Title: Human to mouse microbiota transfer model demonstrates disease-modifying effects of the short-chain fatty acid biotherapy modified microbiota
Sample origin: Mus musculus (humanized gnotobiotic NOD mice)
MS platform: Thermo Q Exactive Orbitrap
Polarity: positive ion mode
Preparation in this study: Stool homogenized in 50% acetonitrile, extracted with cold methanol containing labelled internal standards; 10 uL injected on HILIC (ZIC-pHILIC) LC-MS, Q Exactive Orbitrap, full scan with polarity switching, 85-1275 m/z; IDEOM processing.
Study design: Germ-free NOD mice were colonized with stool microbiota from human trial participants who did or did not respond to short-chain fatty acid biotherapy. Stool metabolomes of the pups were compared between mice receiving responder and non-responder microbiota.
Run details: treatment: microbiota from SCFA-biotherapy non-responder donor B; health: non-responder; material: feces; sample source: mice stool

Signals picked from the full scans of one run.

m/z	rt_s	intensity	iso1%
680.4763	191	9.5e6	46
490.4267	192	1.5e7	-
608.4670	195	6.3e6	-
634.5422	195	5.7e6	-
758.5699	198	7.3e6	51
429.3734	198	1.1e7	34
445.3685	198	5.8e6	36
734.5759	204	7.5e6	50
736.5900	204	6.1e6	43
355.2848	207	4.1e7	23
420.3128	207	1.8e7	29
374.3278	207	7.0e6	32
327.2326	207	6.6e6	18
299.2587	208	3.6e7	22
372.3113	208	8.8e7	24
318.3009	208	2.4e7	21
263.2375	208	1.3e7	21
316.2851	209	2.8e7	21
314.2695	209	1.5e7	23
280.2358	210	1.0e7	-
535.2717	211	7.9e6	-
217.1592	211	6.3e6	-
283.2637	212	2.8e7	20
370.2957	212	1.3e7	24
281.2485	212	1.1e7	23
337.2741	212	9.2e6	-
279.2324	213	5.4e7	-
297.2429	213	4.5e7	20
295.2273	213	3.0e7	20
353.2691	213	2.5e7	25
277.2167	213	2.0e7	23
235.1698	213	1.2e7	-
351.2533	213	8.5e6	23
393.2864	213	8.1e6	-
293.2116	213	8.0e6	17
388.3065	213	6.5e6	-
312.2540	213	6.5e6	24
330.2645	216	1.0e7	25
432.2389	218	1.3e7	-
490.2911	218	1.2e7	-
304.2488	218	5.6e6	-
315.2536	219	3.1e7	-
332.2802	222	9.4e6	21
316.2573	224	5.9e6	-
317.2691	227	7.0e6	-
207.1597	236	4.8e7	11
224.1862	236	2.6e7	10
288.2902	239	6.8e6	25
524.3714	242	6.3e6	41
454.2937	246	2.2e7	-
496.3408	246	1.2e7	-
229.1441	246	7.4e6	11
439.3577	247	9.1e6	-
651.3610	255	1.0e7	38
279.1714	255	6.7e6	19
440.2779	256	3.2e7	23
410.3271	261	1.0e7	33
593.3337	262	1.9e7	38
426.2637	263	6.6e6	-
456.3316	266	6.7e6	39
591.3187	267	3.2e7	-
245.1864	267	2.1e7	15
592.3221	273	1.2e7	-
231.1708	276	1.5e7	12
400.1396	278	8.7e6	26
452.3126	280	8.8e6	22
468.3079	281	1.6e7	27
405.2178	281	8.6e6	25
460.2919	281	6.9e6	25
639.3245	282	1.4e7	30
426.3221	290	1.7e7	31
639.3245	292	1.5e7	38
405.2177	292	1.2e7	19
362.2541	292	1.1e7	17
542.2718	293	5.9e6	37
351.1553	294	7.3e6	15
231.1708	294	1.8e7	15
391.2082	295	1.8e7	23
425.1925	295	1.3e7	23
297.1445	296	1.0e7	16
373.2335	298	1.4e7	22
306.1486	302	3.1e7	14
349.1515	303	2.2e7	17
217.1551	309	5.7e6	16
377.1923	314	7.6e6	25
273.1815	318	5.6e6	-
211.1334	321	7.1e6	-
439.3577	324	9.3e6	37
441.3731	337	6.8e6	-
121.0650	340	6.8e6	-
457.3681	343	6.7e6	-
380.1341	355	7.1e6	-
400.1391	355	7.1e6	25
114.0915	356	8.4e6	-
391.2082	361	7.7e6	20
203.1395	363	8.0e6	-
342.1545	364	7.2e6	19
312.1078	364	5.6e6	-
127.0390	365	1.0e7	8
235.1080	366	6.2e6	-
271.0816	367	2.4e8	13
288.1082	367	5.5e7	14
253.0711	367	7.6e6	-
212.0956	368	1.3e7	-
382.1495	370	6.8e6	-
100.0758	376	9.2e7	6
123.0555	385	1.2e7	8
255.0656	390	8.2e7	16
391.2081	394	6.3e6	17
293.0635	401	3.1e7	-
306.1485	401	1.2e7	13
563.1378	401	6.2e6	-
235.1194	407	5.8e6	-
160.0972	408	2.0e7	8
273.0977	419	1.5e7	13
340.2600	451	3.7e7	42
288.1084	455	6.6e7	12
100.0759	455	1.5e7	-
235.1083	455	5.7e6	-
453.3444	455	1.3e8	27
227.1760	455	4.5e7	14
470.3711	455	2.6e7	29
417.2027	455	8.7e6	30
400.1393	455	7.2e6	31
387.2495	455	6.5e6	19
679.5121	456	7.3e7	39
696.5387	456	1.0e7	42
475.3261	456	7.8e6	-
271.0818	458	2.1e8	14
127.0390	458	1.3e7	-
302.3059	458	8.2e6	24
344.2801	459	2.5e7	21
382.1497	459	2.2e7	20
440.2783	459	2.0e7	22
342.1551	459	1.7e7	21
312.1082	459	1.4e7	-
312.1436	459	1.3e7	-
454.2951	459	1.2e7	26
288.2903	459	1.0e7	19
380.1341	459	7.7e6	24
168.1137	459	7.6e6	-
294.0976	459	6.6e6	-
326.1584	459	6.6e6	-
352.1392	459	6.5e6	-
236.0925	459	6.3e6	-
160.0973	460	8.5e7	7
154.0980	460	4.2e7	7
303.1344	460	3.7e7	23
123.0556	460	3.7e7	7
235.1195	460	3.4e7	9
349.1521	460	2.3e7	17
273.1815	460	2.1e7	14
306.1487	460	2.0e7	-
297.1813	460	1.9e7	14
309.0874	460	1.3e7	-
391.2082	460	9.7e6	18
283.1657	460	8.9e6	-
591.3184	460	8.9e6	-
246.1343	460	8.8e6	-
425.1927	460	8.4e6	20
142.0867	460	8.3e6	-
468.3076	460	8.1e6	24
226.1080	460	7.4e6	-
226.1193	460	7.3e6	-
324.1429	460	7.1e6	-
310.1475	460	6.3e6	-
260.1287	460	5.6e6	-
246.1706	461	1.1e7	15
377.1925	461	9.5e6	21
225.1238	461	7.1e6	-
203.1397	462	3.6e7	11
334.1651	462	9.8e6	-
211.1337	462	8.2e6	-
258.1342	462	6.1e6	-
273.0976	463	8.4e7	14
254.1029	463	1.5e7	14
332.1833	463	1.1e7	-
233.1502	464	1.1e7	-
506.2797	464	1.2e7	33
255.1458	464	1.1e7	10
308.1727	464	6.1e6	-
238.1193	464	5.7e6	-
116.0709	465	2.9e7	6
222.0880	465	1.9e7	11
180.0661	465	1.4e7	11
196.0975	465	6.7e6	-
285.1441	465	6.4e6	-
199.1084	466	8.9e6	-
229.1552	467	9.7e6	-
244.1186	468	1.1e7	9
251.1031	468	7.3e6	-
140.0822	469	6.3e6	-
206.0931	469	6.1e6	-
258.1090	470	7.1e7	10
231.1064	470	6.6e6	-
224.1034	471	2.5e7	11
170.0928	472	8.0e6	-
151.0618	474	8.5e6	-
450.1612	474	3.4e7	21
241.0713	474	2.2e7	12
